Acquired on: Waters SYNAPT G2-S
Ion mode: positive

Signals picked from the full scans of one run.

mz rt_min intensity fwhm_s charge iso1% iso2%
268.948 0.44 1.0e4 3 - - -
182.963 0.46 3.1e5 3 - - -
198.940 0.46 8.5e4 3 - - -
129.015 0.46 4.2e4 3 1 15 13
110.009 0.46 3.9e4 4 - - -
214.917 0.46 1.2e4 3 - - -
185.962 0.46 1.0e4 3 - - -
312.920 0.46 8.6e3 3 - - -
309.165 0.48 8.3e3 3 - - -
162.113 0.53 7.2e4 4 - - -
143.082 0.55 9.5e4 4 - - -
203.150 0.55 2.3e4 4 - - -
144.102 0.57 1.9e6 5 - - -
381.079 0.57 5.1e4 6 1 11 7
365.105 0.57 4.5e4 5 1 12 -
198.087 0.57 1.5e4 4 - - -
189.124 0.57 1.3e4 4 - - -
543.132 0.57 1.1e4 5 1 18 -
527.158 0.57 9.2e3 5 - - -
127.051 0.59 2.0e4 5 - - -
259.092 0.59 1.4e4 3 1 15 -
140.070 0.59 1.1e4 6 - - -
212.103 0.61 2.6e4 4 1 10 -
128.107 0.61 1.1e4 4 - - -
123.056 0.61 1.1e4 4 - - -
189.087 0.61 8.5e3 5 1 8 -
211.069 0.63 5.9e4 4 - - -
160.133 0.63 2.1e4 6 - - -
173.092 0.63 2.0e4 4 - - -
130.050 0.63 1.9e4 3 - - -
116.071 0.63 1.5e4 7 - - -
114.055 0.63 1.3e4 4 - - -
174.088 0.63 1.3e4 5 - - -
165.103 0.64 1.2e4 4 - - -
215.016 0.66 1.1e5 4 1 6 -
333.140 0.66 1.7e4 3 1 15 -
407.031 0.66 9.1e3 4 1 26 36
231.098 0.68 3.9e4 6 1 9 -
196.061 0.68 1.9e4 4 1 8 -
213.087 0.68 9.8e3 5 - - -
154.098 0.68 9.1e3 6 - - -
361.171 0.68 8.9e3 4 - - -
217.130 0.69 1.3e5 4 - - -
146.093 0.69 1.2e5 4 - - -
267.059 0.69 3.8e4 3 - - -
286.140 0.69 2.5e4 4 1 15 -
209.056 0.69 2.3e4 3 1 20 -
186.087 0.69 1.6e4 3 - - -
191.046 0.69 1.2e4 3 - - -
269.124 0.69 9.8e3 5 - - -
155.045 0.69 8.7e3 4 - - -
158.118 0.71 1.2e6 3 1 6 -
204.123 0.71 1.1e5 4 1 8 -
150.078 0.71 5.8e4 3 - - -
314.123 0.71 5.7e4 3 1 18 -
139.051 0.71 5.3e4 4 1 6 -
130.087 0.71 3.2e4 4 1 8 -
469.105 0.71 2.6e4 4 1 18 12
343.161 0.71 2.3e4 3 1 17 -
169.036 0.71 1.8e4 4 - - -
188.103 0.71 1.5e4 4 - - -
138.092 0.71 1.2e4 3 - - -
121.065 0.71 1.1e4 5 - - -
356.134 0.71 1.1e4 4 - - -
145.050 0.71 1.0e4 4 - - -
262.128 0.71 9.6e3 3 - - -
155.082 0.71 9.5e3 5 1 9 -
259.129 0.73 8.3e4 3 1 12 -
123.056 0.73 3.3e4 3 - - -
213.123 0.73 2.8e4 3 - - -
230.125 0.73 1.4e4 3 - - -
283.140 0.73 1.2e4 4 - - -
215.016 0.75 3.9e4 3 - - -
301.150 0.75 3.1e4 4 - - -
228.098 0.75 2.2e4 4 - - -
190.119 0.75 8.3e3 5 - - -
126.092 0.78 4.2e4 5 - - -
130.050 0.78 1.6e4 4 1 4 -
212.053 0.78 1.5e4 3 1 8 -
182.081 0.78 9.6e3 4 - - -
202.119 0.80 8.5e4 6 1 7 -
255.134 0.80 4.4e4 3 1 13 -
332.134 0.80 3.7e4 4 - - -
160.133 0.80 2.6e4 6 - - -
340.063 0.80 1.3e4 5 - - -
311.037 0.80 8.6e3 6 1 12 -
294.100 0.80 8.5e3 5 - - -
196.083 0.81 2.2e4 4 - - -
158.093 0.81 1.8e4 4 - - -
136.076 0.88 1.4e4 4 - - -
170.081 0.88 1.4e4 7 1 10 -
182.081 0.88 1.3e4 4 1 13 -
165.055 0.88 1.2e4 4 - - -
168.102 0.88 1.0e4 4 - - -
142.050 0.88 8.6e3 4 - - -
123.044 0.88 8.6e3 4 - - -
235.119 0.89 1.9e4 4 - - -
215.103 0.89 1.2e4 4 - - -
262.038 0.89 1.0e4 3 - - -
241.155 0.89 9.4e3 28 1 15 -
